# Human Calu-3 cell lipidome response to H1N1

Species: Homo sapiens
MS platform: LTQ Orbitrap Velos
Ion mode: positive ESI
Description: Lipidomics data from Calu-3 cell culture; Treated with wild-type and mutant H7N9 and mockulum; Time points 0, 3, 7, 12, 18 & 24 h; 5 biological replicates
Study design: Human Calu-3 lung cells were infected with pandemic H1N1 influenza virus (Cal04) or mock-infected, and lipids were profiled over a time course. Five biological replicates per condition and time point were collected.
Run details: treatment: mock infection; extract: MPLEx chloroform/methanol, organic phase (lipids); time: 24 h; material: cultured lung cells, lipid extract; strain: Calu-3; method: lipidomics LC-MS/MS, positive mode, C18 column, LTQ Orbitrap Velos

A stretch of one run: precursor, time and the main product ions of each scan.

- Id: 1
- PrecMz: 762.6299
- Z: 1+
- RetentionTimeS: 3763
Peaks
745.090|5
719.730|2
664.474|7
639.718|15
638.589|6
617.721|6
552.205|3
539.334|2
510.373|6
506.457|2
490.321|4
466.283|4
381.905|5
296.336|3
294.269|7
184.029|100

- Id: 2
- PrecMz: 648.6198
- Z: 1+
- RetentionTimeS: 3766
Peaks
648.620|16
630.609|10
342.304|3
341.301|3
300.286|4
298.270|2
290.252|3
289.249|4
282.275|25
280.260|7
265.268|4
264.265|100
252.265|27
135.115|3
121.100|3
109.100|3
95.084|4

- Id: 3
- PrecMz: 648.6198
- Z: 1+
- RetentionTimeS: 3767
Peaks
631.499|4
630.632|100
618.639|21
426.438|6
384.377|7
282.204|7
264.235|8

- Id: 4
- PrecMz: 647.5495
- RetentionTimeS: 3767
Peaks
629.602|17
629.533|9
617.597|8
363.284|51
345.274|11
341.301|88
289.249|100
283.279|15
282.275|21
271.238|16
265.268|77
264.265|100
253.268|18
252.265|27
191.177|8
187.146|5
177.161|11
165.162|5
163.146|8
149.130|5
137.131|4
135.115|7
123.115|7
121.100|8
109.100|14
107.084|5
97.100|7
95.084|18

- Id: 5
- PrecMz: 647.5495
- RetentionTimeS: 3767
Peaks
629.621|100
617.695|15
555.619|3
363.297|14
345.302|7
341.390|19
289.235|18
271.195|3
265.287|5
264.206|3

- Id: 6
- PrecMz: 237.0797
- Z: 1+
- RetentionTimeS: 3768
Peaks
237.080|4
195.033|96
152.987|3
134.977|12
116.967|100

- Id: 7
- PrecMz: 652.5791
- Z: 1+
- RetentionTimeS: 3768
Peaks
634.648|6
613.813|3
612.588|2
579.155|2
541.874|2
488.848|3
368.384|5
327.356|2
325.305|8
311.290|91
309.109|2
302.264|4
302.019|2
300.280|2
297.275|100
286.272|3
284.291|4
284.255|5
283.259|6
282.273|3
268.261|5
266.246|5
250.249|6
248.234|2
136.112|2
133.084|6
117.129|2
97.100|2

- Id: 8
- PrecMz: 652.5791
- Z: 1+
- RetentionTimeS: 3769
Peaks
647.097|10
644.043|7
635.451|12
634.763|100
625.817|10
622.545|12
616.793|9
578.423|7
548.944|7
546.070|10
427.242|8
414.200|9
342.211|16
327.156|6
269.191|11
267.241|15
222.021|8
212.199|7

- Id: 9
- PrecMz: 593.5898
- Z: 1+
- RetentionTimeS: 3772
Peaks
327.333|36
310.306|100
309.323|24

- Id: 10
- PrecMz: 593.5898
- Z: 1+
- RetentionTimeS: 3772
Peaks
593.596|16
575.575|8
328.307|3
310.337|34
309.275|100
295.314|2
267.302|3
251.287|2

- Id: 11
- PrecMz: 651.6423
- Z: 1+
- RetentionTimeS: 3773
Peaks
634.721|4
633.735|100
632.927|11
631.727|5
621.729|17
603.638|2
593.617|82
429.430|3
387.657|2
341.370|3
283.269|3
265.315|2
264.320|2

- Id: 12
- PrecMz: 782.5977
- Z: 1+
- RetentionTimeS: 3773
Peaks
599.492|6
577.509|6
420.319|3
393.330|5
392.288|10
391.316|49
363.284|13
322.342|9
294.312|21
264.263|3
184.071|100
149.130|4
147.115|3
146.980|43
135.115|6
133.100|5
131.084|4
124.998|3
123.116|5
121.100|11
119.084|3
109.100|14
107.084|9
105.069|4
97.100|5
95.084|18
93.069|10
91.053|3

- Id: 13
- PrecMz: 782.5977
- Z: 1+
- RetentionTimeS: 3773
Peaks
758.235|21
747.308|3
725.043|16
723.566|100
691.900|4
651.578|10
552.551|4
520.294|4
363.434|8
295.080|4
195.212|2
184.123|14

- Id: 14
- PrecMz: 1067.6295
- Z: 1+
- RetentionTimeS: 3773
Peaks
1011.567|13
959.736|2
955.506|94
899.444|100
843.383|94
787.319|21
731.249|6
477.564|2
391.033|3
390.029|34
389.029|4
366.219|2
330.956|5

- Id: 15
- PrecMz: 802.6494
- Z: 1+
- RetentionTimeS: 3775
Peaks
760.440|2
678.658|4
661.769|19
564.574|4
511.514|2
362.426|3
186.030|7
184.969|30
184.051|100

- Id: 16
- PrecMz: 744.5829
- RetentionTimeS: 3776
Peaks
735.258|10
726.818|14
725.892|2
725.260|29
710.510|8
702.607|11
689.513|11
687.954|5
685.648|20
684.610|100
646.114|5
629.626|7
560.542|9
538.464|4
523.562|8
504.458|30
502.918|3
481.675|5
480.386|8
470.766|2
461.480|14
445.359|8
435.790|5
406.416|6
405.415|10
353.192|4
279.212|3
184.051|96

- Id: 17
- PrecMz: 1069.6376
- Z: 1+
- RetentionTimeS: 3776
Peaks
957.517|28
956.530|9
901.451|50
900.447|19
845.390|100
844.385|54
789.326|45
788.322|41
787.308|7
766.474|5
733.276|11
732.255|11
695.275|6
644.859|5
549.068|5
431.734|4
431.701|4
390.029|7
298.958|5
298.841|5
181.083|5
150.111|4
139.939|4
128.825|4

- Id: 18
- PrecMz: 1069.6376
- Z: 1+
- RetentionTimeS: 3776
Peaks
1014.483|3
1013.658|100
1012.798|17
957.607|15
956.606|4

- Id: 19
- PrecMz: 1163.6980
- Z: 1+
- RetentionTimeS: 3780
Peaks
1146.144|25
1145.543|48
1120.724|26
1119.617|19
1114.711|44
1113.830|26
1106.679|46
1104.658|20
1100.699|32
1087.676|46
1079.163|36
1054.806|32
1031.476|15
1012.661|39
932.872|32
910.629|28
893.798|58
869.998|29
821.652|43
809.305|36
774.654|17
678.120|49
676.761|26
669.933|22
659.628|100
571.247|36
549.453|37
529.154|16

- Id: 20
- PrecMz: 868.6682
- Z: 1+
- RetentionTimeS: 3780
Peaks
851.526|12
850.547|31
841.613|10
825.622|6
809.917|9
808.775|8
784.772|7
770.669|4
711.287|2
686.080|9
681.498|6
661.759|11
660.347|13
636.599|5
611.333|3
585.330|6
541.662|6
517.496|6
494.060|12
475.470|2
418.304|8
221.183|3
184.139|100

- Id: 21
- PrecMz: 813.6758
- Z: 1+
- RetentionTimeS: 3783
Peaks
809.523|7
796.810|14
792.686|7
755.608|16
703.089|4
690.488|4
652.700|54
651.764|31
650.948|35
649.712|15
637.649|3
636.742|8
635.631|15
634.742|87
633.697|71
632.740|100
631.718|20
630.618|10
622.662|11
621.838|5
522.533|4
518.216|5
452.515|4
426.151|4
264.272|8
205.185|3
198.104|4
183.959|58

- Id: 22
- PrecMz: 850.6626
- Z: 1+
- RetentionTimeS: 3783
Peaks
850.663|92
184.071|100
124.998|3

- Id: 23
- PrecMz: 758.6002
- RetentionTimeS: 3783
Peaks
742.398|19
740.997|18
715.442|12
709.074|6
699.524|17
698.623|13
684.641|3
674.716|7
667.707|11
657.662|5
648.793|17
645.397|12
635.663|35
634.627|38
577.023|13
540.142|8
496.440|13
494.595|9
462.381|4
458.231|4
405.453|8
398.411|3
364.363|16
292.074|5
283.304|8
184.036|100

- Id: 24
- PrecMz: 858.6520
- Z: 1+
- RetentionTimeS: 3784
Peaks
840.739|7
840.048|39
815.950|8
803.587|9
800.028|20
798.678|22
717.806|23
696.211|8
682.757|9
673.828|8
620.386|4
611.532|5
607.492|5
594.442|5
591.270|4
578.699|5
564.298|9
563.162|6
535.401|5
530.695|8
509.424|12
490.438|5
482.051|10
474.375|100
385.249|7
288.171|7
235.031|15
184.005|37

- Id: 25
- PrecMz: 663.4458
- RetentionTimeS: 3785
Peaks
644.704|3
607.432|100
588.538|4
551.431|11
324.337|3
321.284|3
266.235|3
265.243|5

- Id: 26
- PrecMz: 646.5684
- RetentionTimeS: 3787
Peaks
628.593|25
480.019|5
282.276|22
280.259|12
278.279|13
264.265|100
262.249|64
252.265|26
250.250|15
224.902|6
184.066|6
109.099|6
107.954|5

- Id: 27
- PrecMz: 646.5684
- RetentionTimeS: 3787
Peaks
630.712|2
629.653|14
628.659|100
616.721|22
611.561|3
590.536|2
586.702|2
424.440|3
389.439|4
362.313|3
264.310|5
262.278|4

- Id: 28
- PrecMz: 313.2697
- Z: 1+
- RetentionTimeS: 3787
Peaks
313.269|100
257.244|16
239.233|4
221.223|1
201.182|1
187.166|1
173.151|1
165.162|1
159.135|1
151.146|1
145.120|1
139.110|1
137.131|3
135.115|1
131.105|1
125.131|1
123.115|6
117.089|1
111.115|2
109.100|12
103.074|3
101.058|1
97.100|5
95.084|17

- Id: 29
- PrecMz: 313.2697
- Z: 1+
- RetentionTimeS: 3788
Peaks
295.275|5
257.200|100
239.906|3
239.201|85
221.257|16
215.210|4
173.194|3
165.045|5
153.056|3
151.165|12
139.093|6
137.116|9
125.104|7
123.143|16
111.125|3
109.098|22
103.039|2
97.125|8
95.063|20
81.081|10
71.097|4

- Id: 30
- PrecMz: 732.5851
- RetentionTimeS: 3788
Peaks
677.342|24
676.284|100
675.397|9
184.053|4

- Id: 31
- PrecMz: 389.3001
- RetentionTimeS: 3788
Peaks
389.300|100
329.956|5
315.264|3
297.254|4
203.177|3
185.130|2
175.146|3
173.130|2
163.146|3
161.130|3
159.115|2
149.130|3
147.115|5
145.099|3
135.115|8
133.099|8
131.084|5
123.115|3
121.100|14
119.084|10
117.068|3
109.100|8
107.084|10
105.069|8
97.100|2
95.084|14
93.069|12
91.053|7

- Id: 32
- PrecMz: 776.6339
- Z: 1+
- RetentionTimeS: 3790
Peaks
733.652|2
591.585|6
392.334|2
186.032|11
185.017|27
184.030|100

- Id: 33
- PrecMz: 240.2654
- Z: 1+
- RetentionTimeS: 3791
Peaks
233.000|3
223.157|42
222.053|38
212.147|11
204.201|5
198.082|16
196.105|8
195.180|8
194.101|15
183.096|6
181.128|98
180.187|17
178.073|3
162.138|7
156.148|6
155.053|4
140.940|5
133.152|8
125.113|22
111.121|100
109.116|4
98.023|4

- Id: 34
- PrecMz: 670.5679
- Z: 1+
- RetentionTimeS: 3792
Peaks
661.612|5
653.660|14
652.654|100
635.709|2
634.655|12
627.742|3
614.270|2
613.633|2
610.895|4
572.613|5
538.527|3
442.498|3
388.233|3
386.276|3
385.416|4
371.057|3
360.407|3
348.395|3
330.375|7
329.210|3
324.268|2
312.251|4
311.204|10
293.306|4
288.277|4
283.260|7
272.179|3
268.313|8

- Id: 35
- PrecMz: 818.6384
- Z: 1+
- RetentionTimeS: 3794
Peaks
800.859|5
781.281|3
775.575|17
760.640|5
759.725|35
695.600|4
633.701|6
561.833|5
466.279|3
186.101|9
185.096|11
184.064|100

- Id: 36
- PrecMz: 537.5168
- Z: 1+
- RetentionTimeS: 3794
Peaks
537.520|100
507.607|5
499.185|6
416.033|11
306.051|5
300.057|17
299.302|25
299.056|10
297.275|33
282.275|77
282.046|10
281.293|16
281.047|14
257.245|24
254.173|5
239.234|52
221.223|8
151.146|7
149.043|18
137.130|22
125.131|11
123.115|39
113.131|11
111.116|19
109.100|74
99.116|21
97.100|43
95.084|90

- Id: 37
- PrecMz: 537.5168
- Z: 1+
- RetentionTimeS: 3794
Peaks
519.566|47
516.131|38
481.335|100
479.094|23
467.444|61
451.263|42
443.386|25
425.427|40
387.347|35
369.389|64
354.229|14
281.317|27
221.197|46
187.220|27

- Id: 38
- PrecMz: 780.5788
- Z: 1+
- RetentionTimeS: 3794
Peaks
780.577|11
737.535|89
657.570|6
639.560|28
617.578|30
497.293|10
469.263|21
445.263|5
414.269|8
389.300|7
307.295|29
279.265|14
184.071|6
176.990|5
164.006|100
149.130|5
146.980|6
145.996|13
135.115|11
123.115|5
121.100|11
120.965|65
111.115|5
109.100|9
107.084|5
97.100|7
97.064|8
95.084|12

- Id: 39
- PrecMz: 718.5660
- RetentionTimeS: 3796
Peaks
700.685|3
577.615|6
478.385|3
183.975|100

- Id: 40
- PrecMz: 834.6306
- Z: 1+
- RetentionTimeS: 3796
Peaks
775.549|7
747.480|12
609.502|2
474.366|5
446.333|11
389.300|55
387.276|3
386.275|4
376.391|2
361.269|11
348.360|6
207.994|6
186.075|5
185.074|15
184.071|100
146.980|10
121.099|4
119.085|4
107.085|4
105.069|3
95.084|6
91.053|2

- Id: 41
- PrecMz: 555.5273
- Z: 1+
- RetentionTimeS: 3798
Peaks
537.773|30
536.116|45
499.343|100
492.389|32
475.494|62

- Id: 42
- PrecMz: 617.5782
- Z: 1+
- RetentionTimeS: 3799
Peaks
491.406|4
335.324|7
307.295|35
279.264|27
265.267|4
264.264|8
263.252|27
262.249|28
250.250|9
163.146|7
149.130|14
147.114|5
137.132|8
135.115|38
133.100|5
123.115|26
121.100|54
119.084|7
111.116|15
111.079|7
109.100|65
107.084|32
105.069|6
97.100|44
97.064|27
95.084|100
93.069|35
91.053|10

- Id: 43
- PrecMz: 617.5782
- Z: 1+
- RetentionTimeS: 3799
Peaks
600.464|4
599.558|100
587.761|3
581.663|7
559.587|2
557.651|4
543.619|4
525.663|2
487.439|3
361.323|4
347.262|2
341.269|6
335.335|10
311.300|3
307.290|74
305.369|3
293.240|9
289.322|8
279.217|34
277.156|3
275.245|3
267.304|2
266.273|3
263.282|7
262.324|3
251.257|3
135.110|3

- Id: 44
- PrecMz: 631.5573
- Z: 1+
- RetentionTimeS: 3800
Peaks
631.554|31
539.511|7
407.310|4
391.315|7
389.300|24
333.274|10
315.264|100
297.254|25
287.270|6
264.265|7
231.208|7
217.192|25
215.176|4
205.192|5
203.177|31
201.161|4
189.161|8
175.146|4
147.115|5
145.099|4
135.115|8
133.100|8
131.084|4
121.100|11
119.084|7
109.100|6
105.069|4
95.084|7

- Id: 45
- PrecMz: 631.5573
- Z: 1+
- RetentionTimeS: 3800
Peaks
614.343|3
613.585|61
612.921|6
557.668|3
547.608|3
539.553|6
407.294|3
392.204|2
391.297|100
389.301|41
373.358|3
371.278|5
341.290|4
333.314|5
317.330|3
315.252|50
299.240|4
297.192|17
293.296|2
265.236|6
264.240|8
231.141|3
217.103|9
203.168|7

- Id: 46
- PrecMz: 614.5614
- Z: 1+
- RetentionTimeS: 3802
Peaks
515.378|3
374.354|3
372.411|8
298.330|5
282.273|6
281.233|7
264.294|100
247.115|4
232.157|3
193.145|2
184.156|6
159.041|4

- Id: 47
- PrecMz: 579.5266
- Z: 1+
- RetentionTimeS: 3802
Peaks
579.525|36
267.264|4
239.234|8
221.223|2
165.162|3
151.146|4
137.131|13
125.131|3
123.115|31
111.115|13
109.100|68
97.100|33
95.084|100

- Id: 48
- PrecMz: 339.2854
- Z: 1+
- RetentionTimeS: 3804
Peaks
339.285|100
265.249|6
247.239|5
205.192|1
191.177|1
177.161|2
167.141|1
165.162|2
163.146|3
153.125|2
151.146|2
149.130|6
139.110|3
137.131|2
135.115|12
125.131|1
125.095|2
123.115|4
121.100|12
111.116|5
111.079|2
109.100|10
107.084|4
99.079|1
97.100|11
97.064|2
95.084|14
93.069|4

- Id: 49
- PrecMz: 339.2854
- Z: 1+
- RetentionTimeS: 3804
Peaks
321.357|4
283.281|2
265.244|100
247.202|49
209.223|3
205.233|3
195.233|2
191.207|6
181.155|3
177.213|7
165.120|8
163.123|8
153.116|5
151.144|5
149.102|15
139.138|3
137.110|6
135.158|16
125.130|4
123.160|7
121.092|15
111.139|7
109.144|15
107.090|4

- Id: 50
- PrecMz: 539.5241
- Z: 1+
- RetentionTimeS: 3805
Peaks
539.529|77
521.368|4
510.784|4
497.164|5
299.353|16
298.351|25
283.329|52
282.243|100
281.319|42
265.309|12
264.276|38
257.960|9
241.281|12
240.293|16
226.162|43
225.207|20
222.275|4
208.207|4
184.151|5
170.207|15
157.087|6
152.189|5
142.180|28
141.093|22
128.032|5
127.170|10
125.156|4
124.162|4

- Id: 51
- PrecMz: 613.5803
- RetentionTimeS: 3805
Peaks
580.729|15
570.442|26
569.352|19
565.540|23
557.592|28
555.565|22
494.942|26
445.413|27
371.358|30
357.042|45
356.019|18
353.401|40
349.374|11
297.346|93
289.130|26
281.287|100
267.332|14
263.325|18
261.140|15
243.249|20
239.115|14
215.262|19
209.092|18
193.152|12
171.098|17
169.175|12
161.037|12
159.185|11
